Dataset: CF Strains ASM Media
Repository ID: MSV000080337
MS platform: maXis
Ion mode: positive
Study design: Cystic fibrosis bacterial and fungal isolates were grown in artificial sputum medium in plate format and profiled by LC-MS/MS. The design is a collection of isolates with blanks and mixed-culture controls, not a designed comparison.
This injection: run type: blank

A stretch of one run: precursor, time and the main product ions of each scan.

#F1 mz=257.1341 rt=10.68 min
175.062 100.0 / 147.069 40.6 / 188.069 38.3 / 89.924 14.3 / 132.085 14.3 / 189.077 14.3 / 146.059 13.4 / 167.073 12.9 / 174.051 12.2 / 203.172 12.2 / 162.052 10.7 / 186.050 10.2 / 177.215 8.8 / 228.120 7.0 / 239.102 5.9

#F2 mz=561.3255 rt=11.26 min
559.514 100.0 / 559.381 83.2 / 561.326 25.1 / 310.310 19.7 / 515.318 19.7 / 91.057 18.5 / 282.280 18.0 / 457.305 16.8 / 557.018 15.9 / 559.714 15.4 / 307.105 14.7 / 172.121 14.2 / 255.230 13.0 / 516.326 12.6 / 96.079 12.1 / 177.162 12.1 / 517.320 10.9 / 353.276 10.4

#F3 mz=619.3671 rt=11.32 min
619.367 100.0 / 573.366 38.8 / 415.982 25.5 / 254.991 24.0 / 140.141 23.6 / 329.018 23.2 / 616.570 22.4 / 115.973 22.1 / 411.966 22.1 / 105.076 21.7 / 306.117 21.7 / 250.173 21.3 / 617.420 20.9 / 487.334 20.2 / 500.975 19.8 / 264.292 19.4 / 265.257 19.0 / 331.949 18.6

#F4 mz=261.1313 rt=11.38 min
175.063 100.0 / 147.067 45.7 / 188.073 39.9 / 146.064 35.9 / 176.068 31.3 / 107.060 28.5 / 200.107 20.9 / 94.059 19.9 / 148.075 19.3 / 147.025 19.0 / 128.048 18.1 / 132.044 18.1 / 166.093 18.1 / 93.060 17.5 / 190.087 17.5 / 161.052 16.9 / 247.145 16.9 / 92.061 15.3

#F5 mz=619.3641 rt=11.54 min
619.368 100.0 / 540.001 23.3 / 236.250 22.4 / 495.317 20.1 / 179.101 18.6 / 186.120 18.6 / 140.961 16.5 / 392.944 16.5 / 117.090 16.2 / 494.040 16.2 / 477.983 15.9 / 204.986 15.6 / 226.980 15.3 / 251.190 15.3 / 573.362 15.3 / 445.265 15.0 / 559.369 15.0 / 158.959 14.7

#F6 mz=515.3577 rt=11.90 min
515.357 100.0 / 469.310 14.0 / 256.267 13.3 / 283.261 12.7 / 511.890 11.4 / 381.799 10.7 / 286.989 10.4 / 359.200 10.2 / 97.101 9.9 / 241.000 9.7 / 452.104 9.4 / 270.282 9.2 / 354.824 9.2 / 473.268 9.2 / 472.170 8.4 / 96.917 8.2 / 427.963 8.2 / 513.520 8.2

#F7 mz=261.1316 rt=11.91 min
175.061 100.0 / 176.067 13.2 / 188.067 12.5 / 184.113 9.7 / 148.068 9.6 / 132.083 9.4 / 147.065 9.1 / 172.077 8.7 / 177.064 8.7 / 119.074 8.5 / 173.100 8.4 / 202.119 8.1 / 146.061 7.5 / 189.076 7.2 / 162.126 6.8 / 118.067 6.0 / 130.065 6.0 / 133.081 6.0

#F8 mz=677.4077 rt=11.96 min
677.409 100.0 / 631.395 17.0 / 191.182 15.4 / 80.948 14.9 / 292.296 14.5 / 184.894 13.5 / 261.154 13.5 / 551.335 12.6 / 243.947 12.4 / 453.169 11.9 / 216.921 11.7 / 630.656 11.7 / 212.204 11.5 / 675.449 11.2 / 482.969 11.0 / 404.979 10.8 / 439.196 10.8 / 619.355 10.6

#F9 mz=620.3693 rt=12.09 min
617.402 100.0 / 618.592 79.0 / 573.361 56.7 / 476.005 51.6 / 620.375 49.7 / 457.147 43.9 / 617.590 43.9 / 158.967 42.7 / 514.791 41.4 / 172.030 40.1 / 290.914 37.6 / 445.975 37.6 / 336.962 36.9 / 540.010 36.9 / 559.229 36.9 / 551.995 36.3 / 223.886 35.0 / 558.026 35.0

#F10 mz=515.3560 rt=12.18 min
515.354 100.0 / 283.261 40.2 / 469.317 23.9 / 256.262 22.3 / 281.017 17.0 / 457.223 16.3 / 227.169 15.4 / 135.005 15.0 / 369.004 14.7 / 318.789 14.5 / 90.979 14.1 / 208.878 13.8 / 336.807 13.4 / 280.991 11.8 / 456.990 11.8 / 513.325 11.8 / 245.872 11.4 / 408.779 11.4

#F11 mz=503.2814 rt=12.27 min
503.283 100.0 / 457.284 32.5 / 400.245 14.2 / 135.118 13.5 / 501.342 11.5 / 458.292 11.2 / 287.075 10.8 / 241.098 9.9 / 419.899 9.5 / 263.066 9.4 / 142.951 8.8 / 411.288 8.5 / 301.798 8.1 / 153.029 7.9 / 225.142 7.9 / 501.522 7.9 / 107.964 7.7 / 412.656 7.6

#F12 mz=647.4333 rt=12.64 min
264.266 100.0 / 282.279 27.2 / 645.494 22.3 / 87.047 16.9 / 300.288 16.6 / 365.390 15.2 / 216.930 14.3 / 265.270 14.3 / 106.953 14.1 / 258.872 14.1 / 606.965 14.1 / 357.860 13.4 / 436.974 12.9 / 644.644 12.9 / 174.954 12.4 / 595.360 11.9 / 266.907 11.5 / 630.620 11.2

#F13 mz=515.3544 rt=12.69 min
515.350 100.0 / 408.784 20.3 / 256.263 19.6 / 203.949 16.4 / 430.343 14.9 / 512.508 14.9 / 177.096 13.6 / 283.268 13.6 / 469.333 13.4 / 334.155 13.1 / 340.995 12.9 / 284.256 12.4 / 424.863 12.4 / 346.983 11.7 / 90.976 11.4 / 133.975 11.4 / 441.415 11.4 / 473.255 11.4

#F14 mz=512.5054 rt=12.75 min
285.300 100.0 / 469.316 100.0 / 184.885 84.9 / 318.797 83.3 / 415.807 80.3 / 255.231 77.3 / 363.784 77.3 / 454.791 77.3 / 471.768 75.8 / 509.249 75.8 / 256.259 71.2 / 242.886 66.7 / 493.404 66.7 / 278.865 63.6 / 358.195 63.6 / 383.350 63.6 / 242.282 62.1 / 252.881 62.1

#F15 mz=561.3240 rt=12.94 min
561.319 100.0 / 559.514 48.6 / 559.379 46.1 / 253.213 13.0 / 329.808 11.9 / 460.967 11.3 / 515.331 11.2 / 330.848 10.6 / 457.279 10.6 / 468.272 9.3 / 183.063 9.0 / 282.288 9.0 / 371.176 8.8 / 463.245 8.8 / 530.403 8.8 / 155.106 8.6 / 267.264 8.6 / 327.336 8.6

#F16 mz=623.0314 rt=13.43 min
623.033 100.0 / 540.007 87.7 / 558.013 34.7 / 413.973 34.1 / 289.944 32.2 / 258.840 29.3 / 477.994 27.1 / 455.989 25.2 / 269.997 22.4 / 483.974 21.5 / 291.921 21.1 / 541.000 21.1 / 207.101 20.5 / 415.973 20.2 / 500.681 20.2 / 145.067 19.9 / 171.946 19.6 / 317.000 19.6

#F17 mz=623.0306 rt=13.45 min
540.006 100.0 / 623.027 98.6 / 558.012 36.6 / 415.968 34.9 / 393.969 30.1 / 332.951 25.7 / 531.104 24.1 / 477.989 23.3 / 289.942 21.1 / 495.995 20.9 / 304.952 20.6 / 455.990 20.3 / 529.891 20.3 / 559.023 20.3 / 541.017 20.1 / 232.991 19.5 / 442.505 19.5 / 476.001 19.2

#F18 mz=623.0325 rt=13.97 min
623.029 100.0 / 540.004 87.3 / 558.017 44.4 / 477.991 40.6 / 415.972 33.7 / 559.015 31.1 / 541.006 30.3 / 455.987 25.5 / 269.938 22.7 / 475.996 17.1 / 457.992 16.8 / 331.958 16.0 / 413.975 15.4 / 351.960 15.2 / 289.939 15.1 / 600.639 14.3 / 188.962 13.3 / 337.958 13.3
